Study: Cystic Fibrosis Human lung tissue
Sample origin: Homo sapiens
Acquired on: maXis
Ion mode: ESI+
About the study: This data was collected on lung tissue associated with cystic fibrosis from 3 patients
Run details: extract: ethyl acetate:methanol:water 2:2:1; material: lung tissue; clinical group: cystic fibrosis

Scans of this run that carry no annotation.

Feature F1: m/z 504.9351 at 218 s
129.1014 195
130.0872 125
183.1493 128
185.0888 137
193.1318 162
195.0790 116
212.1028 84
216.1347 151
221.1304 127
230.1136 109
240.0990 123
258.1464 96
266.1470 103
291.1370 180
325.1893 206
479.5833 109
479.9204 139
490.7800 99
493.5859 136
493.9186 113
499.2565 127
504.9351 999

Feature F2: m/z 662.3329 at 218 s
129.1011 168
183.1523 108
185.0922 84
187.0700 65
195.0773 86
212.1033 88
217.0817 90
220.1434 76
240.0983 106
266.1500 115
308.1639 137
325.1881 222
442.2247 71
496.2348 78
543.2861 81
607.2762 66
627.9874 102
656.3557 105
656.6546 77
656.9919 68
659.8149 67
662.3339 999

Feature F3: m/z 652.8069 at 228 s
129.1018 253
130.0854 47
130.1030 58
147.1125 75
185.0927 28
209.0949 27
213.0871 53
215.1395 28
226.1201 91
244.1298 50
258.1448 49
276.1551 72
332.1302 26
344.1277 57
345.1269 30
387.1687 24
389.2370 32
415.1652 65
518.2774 23
544.2104 84
545.2103 34
652.8079 999

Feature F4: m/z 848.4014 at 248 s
129.1030 432
147.1088 96
198.1281 70
226.1178 95
244.1306 266
245.1364 108
262.1424 112
355.1632 86
373.1713 84
409.2114 116
537.3010 113
586.2629 142
598.3026 69
661.8300 90
775.3599 95
780.4274 64
807.9940 77
848.4021 999

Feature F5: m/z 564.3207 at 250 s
104.0554 158
129.1025 999
130.0857 153
130.1031 165
197.1319 297
213.0886 301
217.0807 286
226.1184 231
238.1222 152
240.1357 322
244.1325 186
245.0773 253
262.1392 367
373.1949 231
440.1996 148
442.2207 170
491.1771 205
520.2755 363
547.3326 259
548.3303 179
555.2583 176
564.3137 242

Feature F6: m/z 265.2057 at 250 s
100.0760 12
105.0703 12
112.1133 19
126.0904 15
140.1067 14
159.1172 12
161.1335 15
198.1566 202
205.1638 28
206.1717 56
207.1621 78
214.1698 26
215.1776 16
235.1747 155
244.1817 588
245.1841 31
256.1978 32
265.2057 999

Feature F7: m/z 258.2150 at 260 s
98.0983 33
100.1123 61
131.0849 28
145.0986 35
146.1209 21
167.0854 37
173.1332 27
179.1304 20
249.2068 51
258.2145 999

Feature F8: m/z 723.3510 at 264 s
129.1021 999
166.0866 101
213.0873 126
226.1175 296
237.1239 264
240.1344 490
244.1304 79
265.1201 243
294.1813 243
295.1814 83
332.1254 132
344.1294 108
355.1646 88
364.1860 86
405.2168 84
415.1597 121
423.2323 80
516.2103 90
544.2065 150
585.2518 83
657.2922 79
723.3453 321

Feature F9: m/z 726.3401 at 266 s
120.0806 53
129.1025 434
130.1044 40
213.0857 37
226.1187 131
226.1563 30
240.1337 90
244.1279 51
245.1307 29
294.1826 133
295.1829 38
344.1305 32
415.1633 38
544.2115 94
545.2141 32
586.2656 29
657.2803 55
658.2955 39
723.3441 48
723.8549 71
724.3578 29
726.3413 999

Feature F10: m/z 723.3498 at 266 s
102.0555 125
129.1022 999
166.0867 129
181.0904 100
213.0847 189
222.1262 103
226.1162 274
237.1252 211
240.1363 401
244.1307 141
265.1153 142
294.1808 142
344.1248 135
355.1545 93
387.1642 117
415.1639 115
423.2242 94
470.2307 93
544.2121 188
674.2627 107
721.3224 94
723.3467 328

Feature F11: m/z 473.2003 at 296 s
201.1646 33
345.1502 27
360.2643 25
385.1414 30
434.2881 33
473.1998 999

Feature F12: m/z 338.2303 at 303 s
105.0708 422
106.0733 177
132.0813 143
134.0942 154
188.1434 999
189.1465 397
216.1390 177
338.2299 690

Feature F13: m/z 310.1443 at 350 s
115.0527 19
117.0706 36
148.1130 257
149.1163 55
310.1421 999

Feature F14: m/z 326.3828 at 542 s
184.2066 69
186.2235 475
187.2255 87
326.3814 999

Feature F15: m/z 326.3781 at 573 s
186.2217 155
326.3784 999

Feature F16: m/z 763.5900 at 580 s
104.1044 41
125.0005 36
184.0736 999
185.0757 178
186.0757 67
759.5706 350
760.5790 219
761.5805 112

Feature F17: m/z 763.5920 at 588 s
124.9993 51
184.0740 999
185.0769 185
186.0781 40
577.5129 24
754.5378 23
759.5721 184
760.5760 151
761.5805 61

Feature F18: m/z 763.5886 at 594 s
124.9997 40
184.0747 999
185.0761 266
186.0804 68
577.5104 34
759.5723 252
760.5792 275
761.5710 51

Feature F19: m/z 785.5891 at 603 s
124.9998 40
146.9812 58
184.0742 999
185.0764 67
781.5547 33
782.5704 54
783.5678 40
785.5899 140

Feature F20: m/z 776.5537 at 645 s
146.9819 999
184.0721 626
465.2386 344
575.4982 862
576.5033 200
597.4841 756
721.4633 287
774.6395 231

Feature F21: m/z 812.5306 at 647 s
125.0018 124
146.9814 86
184.0736 999
185.0759 136
207.9939 45
341.3134 83
627.5375 123
628.5391 41
808.5795 248
809.5815 236
810.5920 242
812.5278 70

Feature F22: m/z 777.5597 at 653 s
146.9814 999
164.9881 118
184.0715 401
263.2402 122
441.2343 132
465.2291 113
575.5020 312
597.4844 615
598.4901 198

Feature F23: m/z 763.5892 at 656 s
124.9990 29
184.0739 999
185.0759 108
186.0783 42
759.5755 130
760.5750 116
761.5763 42

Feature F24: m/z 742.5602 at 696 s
125.0032 47
146.9819 80
184.0730 999
185.0759 51
287.2448 32
537.4826 45
603.5300 86
604.5342 30
740.5398 58
742.5648 222

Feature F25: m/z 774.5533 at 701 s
124.9990 97
184.0738 999
185.0768 173
186.0780 135
770.5864 159
771.5958 78
772.5758 158
774.5483 52

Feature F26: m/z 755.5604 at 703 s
124.9977 49
184.0742 999
185.0773 76
570.5276 58
571.5231 37
612.5579 49
752.5252 109
753.5798 98

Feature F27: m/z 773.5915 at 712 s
124.9983 58
166.0637 33
184.0746 999
185.0771 164
186.0787 43
768.5943 21
769.5933 347
770.5950 156
771.5983 54
773.5942 87

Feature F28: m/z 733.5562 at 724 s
184.0733 999
185.0747 89
547.4684 81
729.5261 34
730.5207 48
731.6027 247
733.5626 110

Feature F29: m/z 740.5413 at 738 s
124.9988 37
184.0729 999
185.0757 115
186.0767 44
311.2575 42
597.4799 102
736.5800 172
737.5798 87
740.5450 56

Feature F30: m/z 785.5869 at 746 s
124.9996 72
146.9783 86
184.0732 999
185.0790 51
239.2325 72
313.2759 60
337.2786 122
339.2924 53
577.5153 55
599.4997 400
600.5002 88
734.5571 57
781.5483 61
782.5507 137
783.6315 114
785.5788 80
